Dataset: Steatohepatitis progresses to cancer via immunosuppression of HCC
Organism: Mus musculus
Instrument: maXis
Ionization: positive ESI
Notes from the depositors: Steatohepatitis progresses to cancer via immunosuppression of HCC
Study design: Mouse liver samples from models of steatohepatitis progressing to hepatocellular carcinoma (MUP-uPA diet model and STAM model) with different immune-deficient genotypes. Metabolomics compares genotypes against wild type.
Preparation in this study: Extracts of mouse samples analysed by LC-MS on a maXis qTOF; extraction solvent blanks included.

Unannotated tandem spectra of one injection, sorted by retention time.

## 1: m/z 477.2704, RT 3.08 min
86.094|17
116.068|18
120.080|31
121.083|8
123.082|7
124.075|7
129.102|14
133.094|7
141.098|11
152.057|7
173.094|7
179.056|10
183.121|8
187.145|63
197.173|8
215.139|52
263.140|100
264.145|11
267.101|7
301.062|7
327.092|9
348.169|7
362.207|46
363.142|8
394.188|9
413.154|8
437.225|7
457.219|10
457.305|9
458.203|7
462.256|14
474.269|12
475.144|14
475.243|25
475.277|13
477.278|58

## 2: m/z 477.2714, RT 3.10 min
84.077|10
86.094|25
114.070|9
116.069|29
120.082|82
129.101|17
141.053|11
142.121|12
158.094|9
187.121|11
187.146|97
188.147|14
198.090|10
215.138|71
216.074|12
254.144|12
262.121|11
263.139|100
264.145|14
275.131|9
284.124|14
313.189|12
327.086|14
357.116|10
362.146|9
362.205|40
417.138|9
457.219|12
459.134|15
474.197|11
474.305|13
474.782|11
475.208|12
475.264|23
475.759|13
477.275|68

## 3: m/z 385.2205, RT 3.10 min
86.093|8
112.113|7
116.071|13
129.106|7
132.076|8
146.067|7
147.110|10
158.071|8
167.102|7
178.084|13
195.134|8
196.110|18
207.101|7
215.151|7
226.159|12
238.061|8
252.174|7
253.184|7
255.064|8
279.165|7
283.096|9
291.150|7
311.091|8
312.205|7
313.186|7
343.210|8
347.179|12
350.776|8
365.209|9
366.188|9
368.243|8
373.176|8
383.152|23
383.213|19
383.712|11
385.217|100

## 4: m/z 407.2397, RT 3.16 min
84.079|16
112.109|16
116.072|28
120.074|21
128.110|30
129.096|25
132.079|11
164.081|13
182.086|12
183.068|16
187.149|18
198.112|13
199.093|12
199.127|12
223.148|13
230.142|21
231.123|17
232.106|14
240.124|13
247.074|11
255.104|15
263.104|13
273.105|12
277.082|19
287.197|100
288.197|12
325.113|13
371.221|11
387.143|13
391.260|12
396.185|12
399.193|14
405.153|22
405.193|23
405.220|23
407.244|72

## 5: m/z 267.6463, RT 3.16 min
81.072|21
105.068|22
113.085|19
116.068|19
128.080|19
130.060|24
136.061|23
137.139|20
155.108|24
156.075|100
160.131|26
161.027|21
166.120|40
169.081|20
180.066|21
181.103|19
186.985|21
187.083|21
202.103|19
209.082|22
214.931|19
221.155|22
222.126|31
234.065|26
236.937|25
238.778|25
241.211|25
243.056|30
244.110|21
247.108|26
248.095|22
249.152|22
259.141|38
265.132|26
266.110|41
266.142|25

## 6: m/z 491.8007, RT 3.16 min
86.094|70
116.072|27
120.080|35
129.103|35
136.076|15
144.103|24
166.086|20
169.135|15
181.101|20
182.119|16
183.120|17
185.164|35
213.161|72
227.114|21
273.126|14
279.130|16
286.164|16
294.193|17
302.211|20
327.208|15
329.183|15
335.151|22
348.191|14
370.233|22
377.170|18
385.725|21
423.702|15
436.286|18
489.199|18
489.256|41
489.283|51
489.333|28
490.153|20
490.221|31
490.271|71
491.804|100

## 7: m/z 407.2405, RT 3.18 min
84.079|22
86.095|29
110.071|35
119.036|19
120.079|35
123.077|17
126.058|16
128.105|100
139.863|20
145.104|18
159.088|17
163.121|20
164.084|17
183.070|18
209.133|26
226.094|16
233.132|18
247.243|19
248.149|19
287.204|88
291.164|17
293.143|19
305.140|17
325.202|17
327.213|16
344.087|28
345.101|19
355.221|18
387.190|20
390.185|19
391.181|18
393.281|22
397.659|20
405.132|38
405.195|42
405.232|31

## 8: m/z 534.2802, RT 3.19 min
86.096|11
110.071|5
116.068|5
120.081|6
129.099|4
136.076|4
137.059|7
156.075|12
177.065|4
181.103|5
182.097|4
184.100|6
204.081|4
211.138|4
224.178|4
239.101|6
251.106|4
258.140|5
263.140|7
273.133|4
283.148|4
303.123|5
307.189|5
350.179|4
360.133|5
467.201|4
488.275|8
489.283|4
514.227|4
516.292|4
525.244|4
531.250|13
531.309|10
532.238|13
532.327|8
534.281|100

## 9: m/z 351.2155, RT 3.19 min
84.079|36
86.094|50
120.081|51
121.082|19
125.061|21
132.081|28
146.059|26
166.091|21
194.125|33
198.069|24
202.136|21
253.127|20
253.159|21
269.129|21
269.187|37
287.208|28
288.203|47
303.115|25
304.185|44
315.137|24
315.195|27
317.135|20
318.387|21
327.148|27
331.201|37
333.157|24
333.204|39
334.177|29
335.156|30
343.853|21
349.182|64
349.204|58
349.246|73
349.290|21
349.702|22
351.213|100

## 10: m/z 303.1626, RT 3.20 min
84.078|17
86.093|6
119.083|8
120.071|4
132.070|5
132.103|10
133.064|100
134.066|6
140.967|5
146.062|6
147.079|25
174.095|5
177.137|7
180.104|8
180.139|6
191.105|7
192.930|5
223.152|5
229.127|5
239.106|19
240.110|9
241.158|5
242.087|5
243.114|6
249.096|6
255.146|8
257.128|16
258.175|5
265.145|5
267.137|19
277.098|5
283.172|5
284.198|8
293.068|8
293.236|6
299.801|5

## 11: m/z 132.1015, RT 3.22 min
86.094|100
113.963|12
115.054|9
123.005|11
129.041|14
132.103|49

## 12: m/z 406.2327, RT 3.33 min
81.068|24
86.095|44
90.055|25
112.111|17
124.040|21
127.082|17
129.103|23
156.078|15
159.121|23
167.081|16
213.161|21
217.049|16
223.091|18
226.102|17
240.100|21
241.156|25
259.101|22
259.188|20
274.110|17
293.213|15
312.154|25
333.212|16
339.224|17
358.134|21
363.108|17
387.188|19
387.220|18
389.124|20
389.175|22
389.220|25
391.259|19
403.681|23
404.111|21
404.208|42
404.239|25
406.235|100

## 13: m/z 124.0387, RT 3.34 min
81.056|5
124.038|100

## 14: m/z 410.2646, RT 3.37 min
86.095|18
110.071|6
114.087|6
135.079|6
136.086|8
146.062|8
156.082|6
159.089|6
165.135|6
166.051|8
169.141|6
173.129|6
174.063|6
185.091|6
201.096|9
201.124|7
206.099|7
215.108|6
217.136|6
245.081|6
251.123|6
269.135|6
273.111|7
349.181|7
363.883|6
364.265|10
366.236|7
373.246|10
375.272|6
391.206|10
393.174|7
393.285|10
394.134|8
408.235|19
408.278|13
410.264|100

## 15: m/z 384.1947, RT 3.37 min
86.095|42
151.045|15
157.075|16
159.095|15
163.079|21
166.091|16
178.070|15
182.050|39
209.107|15
210.091|21
248.095|22
259.102|17
266.106|100
267.110|14
268.036|15
277.696|17
279.125|20
286.131|21
294.156|15
311.155|17
329.105|17
336.151|15
338.188|32
339.121|18
339.203|19
341.107|22
349.217|35
360.245|15
364.221|22
365.149|21
373.134|25
373.711|19
377.774|15
382.158|56
382.200|25
382.232|41

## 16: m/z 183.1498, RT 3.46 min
97.952|7
118.938|5
125.095|5
133.066|6
140.161|7
140.950|5
141.955|13
141.976|4
146.994|5
151.049|7
155.069|5
156.140|100
157.143|4
158.147|4
159.971|23
165.020|6
173.076|6
176.978|4
183.152|95

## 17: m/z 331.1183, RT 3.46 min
84.079|12
107.047|5
134.051|6
173.062|9
179.089|5
181.065|5
210.064|14
211.078|6
216.116|6
219.090|7
221.101|14
225.065|8
225.093|15
226.090|7
227.048|6
231.080|6
239.108|11
249.092|25
250.101|5
253.089|7
259.078|8
267.104|62
267.166|6
268.110|14
272.201|6
277.088|19
278.089|7
295.098|100
296.103|32
311.163|7
313.109|32
314.107|16
322.664|5
329.124|11
329.189|12
329.243|8

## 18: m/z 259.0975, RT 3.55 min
81.043|6
83.016|8
107.046|7
112.055|6
129.095|6
137.037|6
137.056|6
139.040|100
140.043|15
142.007|6
145.093|6
146.061|5
149.011|5
150.054|5
150.103|5
153.053|22
156.072|5
161.096|7
164.083|6
172.077|5
182.094|5
186.152|7
188.050|7
189.143|7
197.119|6
206.071|7
209.135|7
215.120|5
224.172|5
226.040|6
227.181|6
232.176|6
241.155|5
244.003|7
256.179|5
259.099|93

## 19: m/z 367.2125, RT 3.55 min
99.041|7
109.100|7
116.073|8
124.083|10
129.102|11
130.066|7
155.115|9
174.053|9
179.097|12
180.105|7
190.125|9
197.099|13
202.107|9
209.064|10
212.090|12
216.093|9
216.991|7
217.125|9
227.145|8
261.154|7
279.711|9
285.184|12
289.181|16
296.114|10
301.169|7
304.140|9
322.114|7
331.191|13
347.181|8
349.201|9
351.190|11
365.095|9
365.155|20
365.206|22
365.249|17
367.209|100

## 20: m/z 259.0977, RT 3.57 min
85.060|6
107.044|8
107.052|8
111.070|6
113.059|11
115.036|6
115.050|6
120.060|6
135.115|8
137.024|9
139.039|56
140.042|9
143.036|6
144.981|6
153.054|9
153.127|6
157.106|7
158.094|5
161.056|5
203.145|5
217.092|6
224.051|5
225.139|10
229.146|5
232.093|6
236.155|5
237.015|6
238.163|10
240.090|13
240.154|7
242.182|6
243.126|14
244.025|5
249.125|5
251.145|10
259.099|100

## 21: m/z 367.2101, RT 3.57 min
84.966|12
112.114|13
116.068|17
136.077|12
143.088|11
147.080|10
163.009|11
167.106|11
205.106|11
215.114|10
222.137|11
226.174|12
235.140|12
241.099|12
243.063|10
263.067|11
285.188|10
298.836|10
299.213|10
319.117|14
332.229|11
333.183|10
342.035|10
344.947|13
347.184|25
347.225|10
348.216|12
350.177|10
350.211|12
351.213|12
357.136|15
365.113|20
365.158|36
365.197|58
365.253|10
367.212|100

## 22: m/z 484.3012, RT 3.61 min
84.079|2
134.031|2
156.077|9
158.119|2
175.121|4
180.102|2
207.121|3
211.130|2
228.117|2
229.156|4
241.087|2
267.125|2
269.194|2
278.110|2
299.105|2
308.124|2
328.158|2
336.225|3
354.081|3
409.185|2
420.279|3
438.298|12
439.295|4
462.281|2
464.276|3
466.143|2
466.296|3
467.242|3
469.263|3
475.748|2
481.178|2
481.255|3
481.310|2
482.227|2
482.292|11
484.303|100

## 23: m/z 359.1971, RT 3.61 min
84.080|19
91.053|16
120.080|16
126.068|14
127.060|16
137.093|16
144.033|15
144.080|36
146.062|16
154.062|16
156.071|17
161.133|21
168.077|18
169.082|15
180.082|15
181.090|14
184.072|16
188.075|30
213.103|18
253.112|13
280.785|15
282.152|22
287.182|14
298.188|15
301.178|17
307.206|13
309.204|14
317.173|14
324.155|20
342.171|33
343.172|15
355.878|14
357.181|14
357.255|15
357.669|18
359.199|100

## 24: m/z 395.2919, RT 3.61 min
86.093|12
113.060|12
116.070|36
120.082|15
132.087|16
144.042|11
158.130|9
159.087|13
176.122|11
180.104|14
187.150|15
191.112|11
209.093|18
213.125|10
234.177|11
235.068|10
241.116|15
271.168|10
288.142|10
289.185|12
308.136|10
324.137|10
351.194|13
359.277|39
360.261|12
375.109|15
375.182|28
375.268|17
377.205|13
377.278|33
378.288|29
383.835|10
387.265|15
393.233|66
393.278|15
395.296|100

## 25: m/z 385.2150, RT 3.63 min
79.054|21
84.078|16
86.095|32
119.088|19
120.079|21
121.107|16
131.091|20
143.123|20
144.078|15
149.061|19
156.105|16
164.116|23
188.142|16
199.969|16
203.145|30
204.032|16
220.133|52
221.142|18
225.106|15
226.120|15
237.161|67
245.115|23
251.116|27
319.189|16
332.174|16
335.117|15
343.664|16
345.124|16
347.191|25
358.159|19
366.125|21
367.094|18
369.228|28
383.196|100
383.276|17
385.215|98

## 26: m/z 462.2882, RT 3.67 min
86.096|21
104.053|16
109.090|14
116.069|26
118.082|16
133.032|35
137.083|13
145.064|21
150.058|100
167.103|15
175.146|18
182.123|14
201.096|14
203.144|15
204.039|15
214.105|14
225.117|14
227.140|14
234.158|16
243.121|15
253.097|14
271.059|14
271.176|17
279.169|14
283.176|18
291.191|16
316.219|15
375.187|17
380.156|16
425.253|13
444.218|16
457.226|19
460.148|15
460.190|20
460.265|44
460.337|23

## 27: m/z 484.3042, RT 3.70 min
81.066|5
84.042|5
120.082|5
129.102|5
130.087|6
137.097|5
148.074|6
156.080|15
158.117|8
199.188|5
201.103|5
205.094|7
231.143|5
263.141|5
264.115|5
293.220|5
298.120|5
349.143|10
358.236|5
367.241|6
395.893|5
406.909|5
420.275|6
423.170|5
438.296|11
450.286|5
465.274|6
466.295|11
467.079|5
467.216|6
467.296|9
481.248|12
482.171|9
482.286|15
482.745|9
484.303|100

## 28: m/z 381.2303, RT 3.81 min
86.067|11
86.094|13
95.048|11
115.088|11
121.066|12
128.061|11
129.100|12
147.045|73
147.116|13
155.116|12
166.095|12
175.111|33
179.125|12
185.123|14
193.125|40
198.151|11
211.147|12
215.137|11
233.122|11
235.147|23
255.176|11
273.165|12
290.168|14
315.099|11
323.215|12
341.095|14
345.168|11
345.204|49
363.171|18
363.216|100
364.159|17
364.215|33
379.164|18
379.222|27
379.250|22
381.232|53

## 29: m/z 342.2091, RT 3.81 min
90.037|11
130.066|12
131.084|13
149.093|11
157.102|18
168.175|12
191.086|12
195.104|12
195.151|11
203.124|15
211.080|12
212.107|23
217.065|11
217.092|11
237.160|11
261.139|14
271.144|14
275.060|12
277.180|12
282.089|13
295.180|13
297.127|11
309.113|12
310.189|11
312.112|12
317.681|14
318.175|11
321.796|17
323.202|18
325.174|14
325.201|14
326.721|12
327.091|12
340.131|15
340.203|21
342.208|100

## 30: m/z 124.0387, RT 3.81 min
78.032|6
99.949|5
122.038|5
124.038|100
